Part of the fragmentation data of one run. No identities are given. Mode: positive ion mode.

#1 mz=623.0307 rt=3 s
strong (>30%): 477.990 540.006 558.018 623.032
medium (5-30%): 269.939 287.947 289.944 331.953 351.960 353.955 393.969 395.964 413.974 415.972 455.987 457.983 475.994 478.987 541.008
weak (<5%): 290.927 333.947 373.962

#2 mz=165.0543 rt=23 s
strong (>30%): 103.053 120.081
medium (5-30%): 95.048 104.060 119.040 121.082 123.046
weak (<5%): 95.025 96.044 102.046 118.065 123.009

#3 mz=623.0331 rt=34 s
strong (>30%): 477.989 540.006 558.018 623.032
medium (5-30%): 289.941 291.940 331.951 351.960 393.969 413.974 415.973 455.988 475.992 478.991 541.007
weak (<5%): 125.990 269.937 287.946 353.949 395.967 457.984 559.024

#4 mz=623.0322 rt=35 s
strong (>30%): 477.988 540.005 558.017 623.033
medium (5-30%): 125.991 289.941 329.959 331.953 333.949 351.961 353.957 393.969 413.977 415.972 455.987 457.982 475.995 478.989 541.010
weak (<5%): 373.961 395.965 559.015

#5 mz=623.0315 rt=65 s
strong (>30%): 477.990 540.006 558.018 623.031
medium (5-30%): 289.942 331.954 351.961 393.970 413.976 415.975 455.984 457.982 475.994 478.983 541.007
weak (<5%): 125.990 287.949 329.958 333.949 353.951 395.967 559.019

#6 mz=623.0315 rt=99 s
strong (>30%): 477.989 540.006 558.017 623.032
medium (5-30%): 289.941 291.937 329.959 331.955 351.958 393.970 395.967 413.978 415.972 455.987 457.982 475.995 541.007
weak (<5%): 287.947 290.927 311.946 478.986 559.025

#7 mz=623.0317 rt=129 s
strong (>30%): 477.989 540.007 558.016 623.032
medium (5-30%): 289.942 331.953 351.955 353.954 393.970 413.975 415.971 455.988 457.982 475.992 541.008
weak (<5%): 125.991 269.935 290.931 291.940 352.950 391.976 478.987

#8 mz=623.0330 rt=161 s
strong (>30%): 477.990 540.006 558.015 623.032
medium (5-30%): 269.937 289.941 290.924 331.953 333.947 351.958 353.955 373.967 393.969 413.976 415.974 455.988 457.987 475.993 478.985 541.006
weak (<5%): 287.945 291.934

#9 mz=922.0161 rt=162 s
strong (>30%): 922.014
medium (5-30%): 301.072
weak (<5%): 226.027 300.989 302.072 303.062 324.063 433.776 492.920 592.069 677.980 678.942 722.538 789.958 790.008 790.995

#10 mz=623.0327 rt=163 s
strong (>30%): 477.989 540.006 558.018 623.033
medium (5-30%): 125.990 287.946 289.943 331.951 351.959 393.971 395.966 413.977 415.969 455.987 457.981 475.994 478.991 541.007 559.022
weak (<5%): 269.938 291.935 353.954

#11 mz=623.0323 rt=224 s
strong (>30%): 477.989 540.006 558.018 623.033
medium (5-30%): 289.942 291.938 331.953 351.958 393.970 413.977 415.973 455.988 457.985 475.994 541.008
weak (<5%): 204.975 287.946 329.959 353.953 391.976 478.983 559.018

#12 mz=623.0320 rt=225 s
strong (>30%): 477.988 540.006 558.017 623.031
medium (5-30%): 269.937 289.941 311.945 329.959 331.954 351.958 353.955 393.971 395.965 413.977 415.973 455.987 457.980 475.992 541.009
weak (<5%): 125.992 291.940 478.988

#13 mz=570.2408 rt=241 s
strong (>30%): 570.242
medium (5-30%): 184.066 534.223 552.228
weak (<5%): 147.996 213.159 337.258 388.204 393.244 411.245 429.241 429.274 447.272 448.292 482.232 516.199 517.198 518.247 531.196 535.225 553.189 553.238

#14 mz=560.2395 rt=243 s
strong (>30%): 558.242
medium (5-30%): 242.001 522.221 532.178 534.162 534.223 550.192 552.197 560.231
weak (<5%): 125.093 145.107 147.118 159.118 199.141 294.225 504.170 504.219 516.219 523.215 533.185 536.230 558.080

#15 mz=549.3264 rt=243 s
strong (>30%): 534.217
medium (5-30%): 126.020 217.975 254.005 377.251 393.203 397.308 411.250 427.212 429.239 429.269 445.229 500.218 500.256 514.170 516.215 532.202 533.164 534.139 535.163 535.231 547.125

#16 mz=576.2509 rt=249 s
strong (>30%): 126.021 208.063 213.162 337.248 576.259
medium (5-30%): 147.120 157.100 159.116 185.130 199.148 209.069 209.134 211.147 227.141 227.174 319.243 335.235 338.259 353.256 377.275 502.307 554.253

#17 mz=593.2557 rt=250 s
strong (>30%): 570.243 571.240
medium (5-30%): 184.074 208.062 337.246 462.270 534.196 552.233 572.242 588.254 589.256
weak (<5%): 126.018 213.163 222.081 319.240 536.256 553.226 554.214 554.252 570.042 570.100 574.241

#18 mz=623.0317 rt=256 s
strong (>30%): 477.989 540.006 558.017 623.033
medium (5-30%): 269.937 289.943 331.954 351.956 353.953 393.970 413.976 415.973 455.987 457.982 475.994 541.010
weak (<5%): 287.947 291.937 329.960 333.949 395.965 478.985

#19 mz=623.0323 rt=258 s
strong (>30%): 477.990 540.007 558.017 623.032
medium (5-30%): 289.945 331.954 351.958 393.970 413.977 415.973 455.986 457.984 475.993 541.011
weak (<5%): 125.989 287.946 290.926 291.939 329.959 333.949 353.955 478.987

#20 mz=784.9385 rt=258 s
strong (>30%): 462.267 516.297 538.280
medium (5-30%): 148.004 208.064 337.251 413.265 431.274 463.268 464.268 480.276 498.288 499.289 502.258 517.301 520.270 521.270 539.286 540.282
weak (<5%): 338.256 503.260 518.295

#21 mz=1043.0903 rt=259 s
strong (>30%): 462.268 516.296 538.280
medium (5-30%): 463.271 480.281 498.290 499.290 517.303 518.296 520.271 539.284 540.280 1031.595 1032.596 1033.601
weak (<5%): 208.063 337.247 462.178 464.267 481.284 641.316 928.561

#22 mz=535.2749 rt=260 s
strong (>30%): 148.003 208.064 337.250 413.266 462.266 463.269 484.249 500.213 502.259 518.226
medium (5-30%): 126.020 209.068 213.161 227.142 319.241 338.253 395.257 431.276 464.274 501.220 519.223 520.265

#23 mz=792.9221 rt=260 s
strong (>30%): 462.265
medium (5-30%): 208.061 337.252 338.251 463.271 464.270 480.269 498.288 500.213 516.299 517.301 518.226 538.278 539.275 560.266
weak (<5%): 481.286 501.206 502.265 520.265 536.210 536.247 561.258

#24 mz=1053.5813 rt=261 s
strong (>30%): 462.265 538.281
medium (5-30%): 337.253 463.272 480.279 481.281 498.285 499.295 516.298 517.300 520.263 539.282 540.282 560.260 1031.600 1053.573
weak (<5%): 208.066 431.283 518.301 540.243 541.282 1032.588

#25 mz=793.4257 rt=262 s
strong (>30%): 208.062 462.267 463.268 538.278
medium (5-30%): 148.004 337.252 338.256 462.186 464.264 480.234 480.275 498.282 500.219 502.267 516.304 517.302 518.223 520.266 538.208 539.286 540.278 560.260

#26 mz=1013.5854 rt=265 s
strong (>30%): 462.266
medium (5-30%): 208.063 337.250 338.251 462.181 463.270 464.257 480.280 481.285 498.285 499.292 516.295 517.314
weak (<5%): 210.060 463.180 481.251 482.289 500.289 518.293 520.268 542.220 560.251

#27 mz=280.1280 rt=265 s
strong (>30%): 219.173
medium (5-30%): 105.073 117.067 119.088 123.088 149.022 162.144 172.122 176.154 186.144 191.182 198.143 199.992 203.137 213.132 219.129 220.136 220.167 220.189 247.167 250.189 254.005

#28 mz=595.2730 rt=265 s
strong (>30%): 554.243 572.255 573.258
medium (5-30%): 518.225 536.233 555.249 556.248 572.145 574.267 590.254
weak (<5%): 148.002 184.075 208.058 337.258 387.211 516.181 537.244 538.247 543.292 557.251 572.097 591.271

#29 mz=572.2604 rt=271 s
strong (>30%): 126.021 253.196 281.227 502.295 520.307
medium (5-30%): 171.116 187.148 199.148 201.167 213.168 236.063 248.094 254.201 264.086 295.242 321.257 349.285 377.283 395.290 503.303 521.301 538.316

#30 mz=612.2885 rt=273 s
strong (>30%): 612.286
medium (5-30%): 256.019 594.283
weak (<5%): 148.000 243.109 257.014 516.190 534.185 535.206 556.210 556.242 557.256 571.181 572.228 573.251 588.163 588.241 589.272 590.280 595.256 595.284 596.263

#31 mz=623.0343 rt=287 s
strong (>30%): 477.990 540.006 558.016 623.033
medium (5-30%): 269.936 287.946 289.942 291.938 331.954 351.958 393.971 395.960 413.976 415.972 455.987 457.980 475.993 478.990 541.012
weak (<5%): 353.955 373.967 559.025

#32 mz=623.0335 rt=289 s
strong (>30%): 477.990 540.007 623.031
medium (5-30%): 289.948 291.940 331.955 333.948 351.959 353.957 373.959 393.969 395.964 413.976 415.972 455.987 457.979 475.994 478.992 541.012 558.016
weak (<5%): 287.949 329.957

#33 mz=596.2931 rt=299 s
strong (>30%): 596.294
medium (5-30%): 256.017 578.275
weak (<5%): 173.133 218.007 219.998 238.007 255.951 274.023 279.021 522.260 540.249 554.255 558.274 560.274 561.279 572.248 573.260 579.278 580.271 594.263 594.290

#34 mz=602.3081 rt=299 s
strong (>30%): 602.312
medium (5-30%): 169.985 226.012 600.236 600.295
weak (<5%): 199.129 225.980 227.176 298.006 310.070 323.281 341.273 544.299 562.273 565.217 566.295 567.305 581.277 583.275 596.308 597.315 599.303

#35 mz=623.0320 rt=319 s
strong (>30%): 477.989 540.006 558.017 623.033
medium (5-30%): 269.936 287.946 289.942 290.932 331.951 349.959 351.960 353.955 393.970 413.975 415.973 455.989 457.982 475.994 541.003
weak (<5%): 125.991 333.939 478.986

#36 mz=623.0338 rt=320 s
strong (>30%): 477.989 540.006 558.017 623.032
medium (5-30%): 289.943 329.956 331.953 351.958 353.954 373.960 393.972 395.965 413.975 415.970 455.987 457.985 475.995 541.005
weak (<5%): 291.938 333.949 391.967 478.990

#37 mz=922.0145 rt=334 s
strong (>30%): 922.008
medium (5-30%): 104.105 282.279 457.218 516.316
weak (<5%): 105.111 124.999 184.072 230.947 282.238 283.270 424.272 465.320 481.234 494.244 495.324 505.241 516.203 561.285 566.092 677.976 789.970

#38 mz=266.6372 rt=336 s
strong (>30%): 184.072
medium (5-30%): 104.106 112.989 124.997 130.998 149.014 163.019 167.018 190.962 192.954 198.969 210.968 216.980 224.104 228.978 240.104 244.026
weak (<5%): 95.084 105.110 186.059 243.084 258.055

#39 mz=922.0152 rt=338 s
strong (>30%): 922.015
medium (5-30%): 282.277 302.301
weak (<5%): 104.105 134.999 147.113 184.074 227.173 284.217 284.289 300.117 301.186 360.968 457.230 516.294 517.320 565.954 567.060 609.225 644.000 677.931 742.139

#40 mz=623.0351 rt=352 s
strong (>30%): 477.991 540.005 558.019 623.034
medium (5-30%): 125.992 287.948 289.941 291.938 331.950 333.941 351.958 353.957 393.973 395.965 413.973 415.969 455.988 457.987 475.992 541.008 559.019
weak (<5%): 373.960

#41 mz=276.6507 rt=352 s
strong (>30%): 213.956 226.942 244.952
medium (5-30%): 147.120 164.982 170.912 172.942 184.067 188.919 190.956 206.931 211.945 212.959 219.176 221.112 228.984 231.974 239.979 245.943 266.035 269.988 274.265

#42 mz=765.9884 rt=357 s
strong (>30%): 104.105 459.247 518.318
medium (5-30%): 184.069 460.217 460.250 496.337 518.217 519.319
weak (<5%): 104.069 105.110 146.983 185.078 313.278 459.115 461.214 461.248 478.326 497.332 498.352 520.330 544.329

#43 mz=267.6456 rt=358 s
strong (>30%): 98.984 184.073 216.979 228.980
medium (5-30%): 104.097 104.105 112.991 125.001 131.001 136.928 149.009 167.026 180.959 181.023 190.959 192.954 198.957 210.968 226.030 240.103 244.029 266.121

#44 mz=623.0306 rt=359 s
strong (>30%): 477.987 540.005 558.017 623.033
medium (5-30%): 245.936 248.983 287.943 289.943 290.923 291.933 331.951 351.958 393.970 395.969 413.977 415.971 455.985 457.982 475.993 478.987 541.011
weak (<5%): 416.966

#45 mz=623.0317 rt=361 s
strong (>30%): 477.986 540.004 558.015 623.031
medium (5-30%): 269.934 289.944 331.950 333.952 351.962 353.950 393.970 413.978 415.974 455.989 457.985 475.993 478.985 541.011
weak (<5%): 125.992 311.947 349.950 557.920

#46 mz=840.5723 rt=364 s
strong (>30%): 104.106 485.262 544.335
medium (5-30%): 486.267 545.337 546.343
weak (<5%): 105.109 146.980 339.289 340.295 487.277

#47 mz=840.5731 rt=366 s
strong (>30%): 104.108 485.257 486.260 544.341
medium (5-30%): 184.068 459.225 485.158 518.240 518.330 545.336 546.347
weak (<5%): 105.110 172.127 182.127 193.999 339.299 546.292 626.148 657.326

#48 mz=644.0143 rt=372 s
strong (>30%): 188.092 341.302
medium (5-30%): 140.071 152.070 170.084 189.097 206.102 220.041 294.071 341.234 342.307 542.319 560.333 561.339
weak (<5%): 104.105 122.060 134.060 153.075 343.312 543.332 590.345 608.351

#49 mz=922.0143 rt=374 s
strong (>30%): 922.013
medium (5-30%): 184.074
weak (<5%): 104.098 337.199 387.876 678.008 789.969

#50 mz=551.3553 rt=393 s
strong (>30%): 184.072 551.354
medium (5-30%): 104.106
weak (<5%): 124.998 155.062 171.065 185.075 188.063 195.002 199.094 207.979 212.105 215.091 258.107 287.141 341.297 342.311 367.312 461.251 465.242 489.292 532.381

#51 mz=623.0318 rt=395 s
strong (>30%): 477.988 540.004 558.014 623.032
medium (5-30%): 269.937 287.947 289.939 290.925 291.939 329.951 331.952 351.963 353.948 393.968 413.974 415.976 455.986 457.990 475.992 541.008
weak (<5%): 125.992 478.969

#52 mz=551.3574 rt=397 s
strong (>30%): 184.074 551.351
medium (5-30%): 104.107 125.003
weak (<5%): 111.042 173.068 185.080 186.077 188.064 190.960 195.008 199.093 212.109 258.108 271.166 305.105 313.274 341.300 367.320 369.340 370.331 461.262

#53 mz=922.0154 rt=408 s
strong (>30%): 922.011
medium (5-30%): 105.107 135.002 184.077 301.133 302.143 678.014
weak (<5%): 104.106 174.107 226.936 305.215 311.260 343.215 782.592 789.979

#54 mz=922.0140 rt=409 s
strong (>30%): 922.020
medium (5-30%): 104.096 184.076 301.133 360.842 546.344
weak (<5%): 164.071 175.037 271.989 412.745 573.860 789.926 789.981

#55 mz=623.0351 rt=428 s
strong (>30%): 393.968 477.987 540.007 558.016 623.031
medium (5-30%): 269.938 287.947 289.943 290.926 291.936 331.216 331.952 351.957 413.975 415.970 455.923 455.982 475.993 541.001 559.021
weak (<5%): 333.950 395.963

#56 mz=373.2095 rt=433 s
strong (>30%): 373.208
medium (5-30%): 116.998 123.013 175.144 229.133 254.053 283.255 284.272 311.283 311.347 312.238 312.269 312.296 313.299 330.222 330.251 371.118 371.193 371.255

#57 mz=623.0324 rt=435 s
strong (>30%): 477.988 540.005 558.012 623.032
medium (5-30%): 204.974 287.948 289.938 309.956 331.951 351.961 354.938 393.970 395.964 413.981 415.974 455.987 457.971 475.992 478.983 541.013
weak (<5%): 352.943 353.959

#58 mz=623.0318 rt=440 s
strong (>30%): 393.969 477.985 540.006 558.019 623.031
medium (5-30%): 269.934 287.950 289.946 290.923 291.941 309.949 311.943 331.956 351.959 391.975 413.976 415.972 455.982 457.982 475.931 475.995 541.005

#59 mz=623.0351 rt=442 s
strong (>30%): 477.987 540.006 623.026
medium (5-30%): 287.948 289.943 311.940 331.957 333.946 351.953 352.943 353.952 393.968 413.973 415.974 455.987 457.994 475.987 478.983 541.007 558.016 559.023
weak (<5%): 373.967

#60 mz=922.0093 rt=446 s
strong (>30%): 922.010
medium (5-30%): 184.070 301.140 325.205 782.541 789.993
weak (<5%): 122.104 184.023 320.082 377.290 546.368 749.526

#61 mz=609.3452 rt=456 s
strong (>30%): 609.336
medium (5-30%): 104.079 149.131 166.924 170.120 184.069 191.128 200.951 283.259 327.167 347.199 466.242 607.328
weak (<5%): 426.388

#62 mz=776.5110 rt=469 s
strong (>30%): 184.074
medium (5-30%): 126.021 146.978 148.001 208.062 337.255 338.247 462.252 462.273 463.279
weak (<5%): 124.998 131.091 158.959 185.078 209.055 319.237 339.258 341.276 342.184 485.264 597.439 774.585

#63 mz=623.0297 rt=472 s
strong (>30%): 477.993 540.007 623.035
medium (5-30%): 269.938 289.943 290.937 291.939 311.951 329.963 331.949 351.962 353.953 373.961 393.970 413.974 415.972 455.988 457.977 475.996 541.002 558.014
weak (<5%): 287.942

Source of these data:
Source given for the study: animalia
MS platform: maXis
Preparation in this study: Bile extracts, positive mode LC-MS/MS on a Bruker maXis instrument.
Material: bile
Method: positive mode LC-MS/MS, maXis
Title: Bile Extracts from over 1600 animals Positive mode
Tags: Bile Acids, Animals, Bile Salts
